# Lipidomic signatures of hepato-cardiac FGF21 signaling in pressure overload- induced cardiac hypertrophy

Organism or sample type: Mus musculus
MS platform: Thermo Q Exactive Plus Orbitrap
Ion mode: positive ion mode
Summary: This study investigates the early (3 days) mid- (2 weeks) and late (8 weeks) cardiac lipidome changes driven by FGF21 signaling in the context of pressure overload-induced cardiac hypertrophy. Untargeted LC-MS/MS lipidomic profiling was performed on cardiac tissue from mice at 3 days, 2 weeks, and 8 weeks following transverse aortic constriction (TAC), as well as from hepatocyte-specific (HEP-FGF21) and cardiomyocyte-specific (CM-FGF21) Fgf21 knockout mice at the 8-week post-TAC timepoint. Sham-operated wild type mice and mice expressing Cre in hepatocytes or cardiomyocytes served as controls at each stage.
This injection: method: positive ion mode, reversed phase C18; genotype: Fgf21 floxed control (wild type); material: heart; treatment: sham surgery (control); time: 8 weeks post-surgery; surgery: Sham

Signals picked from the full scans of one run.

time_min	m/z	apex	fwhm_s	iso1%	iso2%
18.36	178.1592	8.7e5	463	-	-
18.36	308.1968	7.2e5	16	-	-
18.38	793.5726	7.1e5	26	-	-
18.38	168.1215	6.5e5	18	-	-
18.44	162.1126	1.7e6	48	-	-
18.44	238.1075	1.0e6	354	-	-
18.44	159.1130	7.3e5	26	-	-
18.47	265.1548	1.4e6	301	-	-
18.47	293.1860	1.0e6	341	-	-
18.47	203.1183	9.9e5	379	-	-
18.50	319.2606	1.2e6	264	-	-
18.50	189.1318	7.9e5	27	-	-
18.53	183.1213	9.3e5	373	-	-
18.53	163.0868	8.9e5	183	-	-
18.56	224.1648	1.9e6	362	-	-
18.56	251.1392	1.1e6	356	-	-
18.56	338.3417	8.8e5	71	-	-
18.59	792.5694	1.7e6	356	-	-
18.59	880.6219	1.2e6	343	-	-
18.59	159.1211	6.5e5	11	-	-
18.62	239.1948	2.1e6	359	-	-
18.62	216.1597	1.6e6	356	-	-
18.62	271.2017	1.3e6	329	-	-
18.62	279.1704	1.3e6	321	-	-
18.62	162.0916	1.1e6	356	-	-
18.62	176.0710	1.1e6	360	-	-
18.62	243.1857	9.3e5	30	-	-
18.62	321.2537	9.2e5	222	-	-
18.62	315.2544	7.6e5	23	-	-
18.62	173.1077	7.3e5	23	-	-
18.65	277.2275	1.8e6	366	-	-
18.65	156.1025	1.7e6	372	-	-
18.65	259.2098	1.5e6	360	-	-
18.65	159.1044	1.5e6	361	-	-
18.65	261.1235	1.3e6	316	-	-
18.65	283.1653	1.3e6	352	-	-
18.65	238.1439	9.3e5	208	-	-
18.65	214.1188	8.8e5	169	-	-
18.65	263.1391	8.3e5	16	-	-
18.65	298.2126	7.9e5	23	-	-
18.65	202.1077	7.6e5	23	-	-
18.68	185.1732	1.0e6	258	-	-
18.68	322.2239	8.5e5	20	-	-
18.68	285.2173	7.6e5	37	-	-
18.71	152.1436	8.1e5	20	-	-
18.77	543.3836	1.8e6	238	-	-
18.77	836.5956	1.5e6	356	-	-
18.77	266.1388	1.2e6	358	-	-
18.77	571.4149	1.0e6	217	-	-
18.77	245.1942	9.4e5	206	-	-
18.77	396.3323	8.4e5	59	-	-
18.77	236.1950	7.7e5	23	-	-
18.77	702.6234	7.0e5	12	-	-
18.80	298.2489	2.5e6	313	-	-
18.80	320.2809	1.3e6	302	-	-
18.80	242.2114	1.3e6	360	-	-
18.80	253.2104	1.1e6	307	-	-
18.80	617.4675	9.8e5	358	-	-
18.80	299.1966	7.3e5	18	-	-
18.83	484.3850	2.1e6	356	-	-
18.83	557.3992	2.0e6	233	-	-
18.83	296.2332	1.5e6	326	-	-
18.83	205.1531	1.2e6	490	-	-
18.83	188.1648	9.0e5	120	-	-
18.83	259.1654	8.9e5	64	-	-
18.83	573.4411	8.5e5	192	-	-
18.83	291.2373	7.4e5	44	-	-
18.83	270.1813	6.8e5	13	-	-
18.83	793.5727	6.4e5	9	-	-
18.86	178.0865	8.7e5	152	-	-
18.86	183.1573	8.3e5	35	-	-
18.86	233.1287	7.9e5	156	-	-
18.86	263.1392	7.9e5	7	-	-
18.86	307.2323	7.0e5	9	-	-
18.89	160.0759	1.3e6	356	-	-
18.89	749.5463	9.0e5	88	-	-
18.92	284.1969	8.0e5	26	-	-
18.94	297.2173	2.4e6	324	-	-
18.94	267.1704	2.2e6	355	-	-
18.94	239.1391	1.9e6	306	-	-
18.94	295.2016	1.8e6	328	-	-
18.94	281.1860	1.5e6	362	-	-
18.94	187.1525	1.5e6	386	-	-
18.94	187.1443	1.4e6	346	-	-
18.94	276.1708	1.1e6	333	-	-
18.97	284.2444	2.4e6	16	-	-
18.97	275.2119	2.3e6	120	-	-
18.97	204.1386	2.2e6	12	-	-
18.97	309.2285	2.1e6	22	-	-
18.97	317.2337	2.0e6	15	-	-
18.97	331.2493	1.9e6	15	-	-
18.97	225.1235	1.7e6	102	-	-
18.97	227.1392	1.7e6	234	-	-
18.97	320.2333	1.6e6	279	-	-
18.97	269.2224	1.6e6	284	-	-
18.97	291.2068	1.5e6	148	-	-
18.97	275.1755	1.4e6	84	-	-
18.97	293.1972	1.3e6	99	-	-
18.97	220.1335	1.2e6	294	-	-
18.97	310.2125	1.1e6	77	-	-
